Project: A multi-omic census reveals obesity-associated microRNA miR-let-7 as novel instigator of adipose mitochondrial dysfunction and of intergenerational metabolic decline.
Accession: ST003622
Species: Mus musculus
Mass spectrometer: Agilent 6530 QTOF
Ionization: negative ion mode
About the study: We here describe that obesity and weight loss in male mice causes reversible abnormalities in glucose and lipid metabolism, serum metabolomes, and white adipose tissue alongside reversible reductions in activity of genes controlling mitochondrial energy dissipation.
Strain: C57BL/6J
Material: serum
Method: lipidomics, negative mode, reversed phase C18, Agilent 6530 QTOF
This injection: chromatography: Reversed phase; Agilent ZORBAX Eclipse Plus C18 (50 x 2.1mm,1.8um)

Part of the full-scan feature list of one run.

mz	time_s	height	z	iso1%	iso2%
225.008	180	1.8e3	-	-	-
685.433	180	1.6e3	1	52	87
417.225	180	1.2e3	-	-	-
449.246	181	2.5e3	-	-	-
1057.680	181	1.8e3	-	-	-
253.031	181	1.6e3	-	-	-
437.208	181	1.3e3	-	-	-
445.326	181	1.3e3	-	-	-
849.437	181	1.2e3	-	-	-
653.215	181	1.2e3	-	-	-
561.242	181	1.1e3	-	-	-
618.444	181	1.1e3	-	-	-
767.448	181	1.1e3	-	-	-
517.216	181	2.9e3	1	36	-
376.101	181	2.7e3	-	-	-
937.454	181	2.3e3	1	56	25
631.431	181	2.1e3	1	50	-
713.435	181	1.9e3	-	-	-
179.055	181	1.8e3	-	-	-
403.122	181	1.6e3	-	-	-
607.464	181	1.5e3	-	-	-
599.221	181	1.3e3	-	-	-
368.250	181	1.3e3	-	-	-
1171.900	181	1.2e3	-	-	-
679.366	181	1.1e3	-	-	-
795.445	181	1.1e3	-	-	-
839.467	181	1.0e3	-	-	-
238.995	181	1.0e3	-	-	-
1176.235	182	3.0e3	1	39	-
479.254	182	2.4e3	-	-	-
555.216	182	1.8e3	-	-	-
943.471	182	1.8e3	1	52	-
395.198	182	1.8e3	-	-	-
315.191	182	1.8e3	-	-	-
1133.672	182	1.7e3	1	68	-
352.220	182	1.7e3	-	-	-
430.156	182	1.6e3	-	-	-
1247.889	182	1.5e3	1	81	-
1089.899	182	1.5e3	1	71	-
1139.689	182	1.4e3	-	-	-
571.222	182	1.3e3	-	-	-
398.241	182	1.2e3	-	-	-
618.346	182	1.2e3	-	-	-
689.465	182	1.2e3	-	-	-
420.410	182	1.2e3	-	-	-
280.980	182	1.1e3	-	-	-
454.118	182	2.4e3	-	-	-
479.249	182	2.4e3	-	-	-
422.132	182	2.3e3	-	-	-
225.006	182	1.8e3	-	-	-
340.126	182	1.8e3	-	-	-
319.238	182	1.7e3	-	-	-
315.188	182	1.6e3	-	-	-
735.464	182	1.5e3	-	-	-
146.970	182	1.3e3	-	-	-
559.200	182	1.2e3	-	-	-
757.461	182	1.1e3	-	-	-
549.426	182	1.1e3	-	-	-
641.421	183	2.8e3	-	-	-
422.215	183	2.6e3	-	-	-
1057.688	183	2.4e3	1	64	-
401.134	183	1.9e3	-	-	-
340.124	183	1.8e3	-	-	-
455.108	183	1.5e3	-	-	-
375.186	183	1.3e3	-	-	-
378.105	183	1.1e3	-	-	-
1215.676	183	1.1e3	1	82	-
118.969	183	1.1e3	-	-	-
531.252	183	2.0e3	-	-	-
283.036	183	1.8e3	-	-	-
482.153	183	1.3e3	-	-	-
1019.456	183	1.2e3	1	55	-
741.234	184	2.6e3	1	34	-
487.227	184	2.0e3	-	-	-
477.198	184	1.7e3	-	-	-
155.001	184	1.7e3	-	-	-
750.533	184	1.5e3	1	62	-
375.179	184	1.4e3	-	-	-
613.257	184	1.1e3	-	-	-
735.218	184	1.1e3	-	-	-
323.220	184	2.8e3	1	27	-
405.223	184	2.2e3	-	-	-
447.343	184	1.6e3	-	-	-
197.049	184	1.6e3	-	-	-
642.418	184	1.5e3	-	-	-
473.273	184	1.2e3	-	-	-
320.999	184	1.2e3	-	-	-
469.260	185	2.1e3	1	32	-
747.250	185	1.9e3	-	-	-
239.094	185	1.8e3	-	-	-
583.464	185	1.5e3	1	52	-
655.419	185	1.3e3	-	-	-
641.413	186	2.7e3	-	-	-
509.331	186	1.5e3	-	-	-
1647.988	186	1.3e3	-	-	-
422.140	186	1.6e3	-	-	-
520.909	186	1.4e3	-	-	-
792.858	186	1.4e3	-	-	-
417.318	187	2.8e3	1	34	-
456.996	187	1.2e3	-	-	-
